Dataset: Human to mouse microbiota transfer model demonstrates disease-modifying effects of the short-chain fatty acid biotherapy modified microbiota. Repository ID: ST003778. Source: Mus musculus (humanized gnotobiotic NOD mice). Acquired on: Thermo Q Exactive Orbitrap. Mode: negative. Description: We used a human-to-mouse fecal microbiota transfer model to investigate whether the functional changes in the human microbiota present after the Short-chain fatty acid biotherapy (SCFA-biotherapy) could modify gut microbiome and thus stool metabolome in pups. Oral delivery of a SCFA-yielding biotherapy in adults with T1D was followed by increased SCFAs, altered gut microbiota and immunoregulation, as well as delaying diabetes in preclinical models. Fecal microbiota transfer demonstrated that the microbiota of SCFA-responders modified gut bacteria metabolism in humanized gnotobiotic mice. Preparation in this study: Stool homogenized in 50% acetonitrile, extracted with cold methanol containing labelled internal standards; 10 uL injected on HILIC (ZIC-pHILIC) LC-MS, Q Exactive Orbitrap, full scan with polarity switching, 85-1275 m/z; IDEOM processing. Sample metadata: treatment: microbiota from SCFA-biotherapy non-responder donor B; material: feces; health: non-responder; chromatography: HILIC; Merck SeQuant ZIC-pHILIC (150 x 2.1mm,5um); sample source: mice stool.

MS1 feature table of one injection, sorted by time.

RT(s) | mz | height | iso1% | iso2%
716 | 345.1092 | 4.1e5 | - | -
716 | 323.1219 | 3.8e5 | - | -
717 | 342.1171 | 1.3e6 | - | -
717 | 250.0389 | 7.2e5 | - | -
717 | 182.9966 | 2.9e5 | - | -
718 | 234.0379 | 5.4e5 | - | -
718 | 414.2462 | 2.9e5 | - | -
719 | 187.0358 | 2.3e6 | - | -
719 | 271.0933 | 6.0e5 | - | -
719 | 178.0507 | 4.6e5 | - | -
719 | 146.0821 | 3.9e5 | - | -
719 | 215.1398 | 2.8e5 | - | -
720 | 203.0324 | 1.0e6 | - | -
720 | 138.0636 | 9.9e5 | - | -
720 | 312.0699 | 8.5e5 | - | -
720 | 215.0925 | 8.2e5 | - | -
720 | 187.0609 | 7.9e5 | - | -
720 | 425.1673 | 7.1e5 | - | -
720 | 260.0397 | 6.0e5 | - | -
720 | 176.0351 | 4.6e5 | - | -
720 | 253.0778 | 3.9e5 | - | -
720 | 374.0701 | 3.4e5 | - | -
720 | 317.0990 | 3.3e5 | - | -
721 | 173.0817 | 1.0e6 | - | -
721 | 240.0874 | 6.3e5 | - | -
721 | 232.0284 | 5.8e5 | - | -
721 | 354.1043 | 4.3e5 | - | -
721 | 290.0610 | 3.6e5 | - | -
721 | 130.0984 | 3.2e5 | - | -
721 | 513.1926 | 2.9e5 | - | -
721 | 206.0667 | 2.7e5 | - | -
722 | 222.0401 | 1.3e6 | 16 | -
722 | 614.1926 | 3.2e5 | - | -
723 | 204.0297 | 8.7e5 | - | -
723 | 274.0552 | 7.3e5 | - | -
723 | 160.0402 | 3.6e5 | - | -
723 | 581.1812 | 3.6e5 | - | -
723 | 240.0534 | 3.3e5 | - | -
723 | 150.0555 | 3.2e5 | - | -
723 | 225.0492 | 4.3e5 | - | -
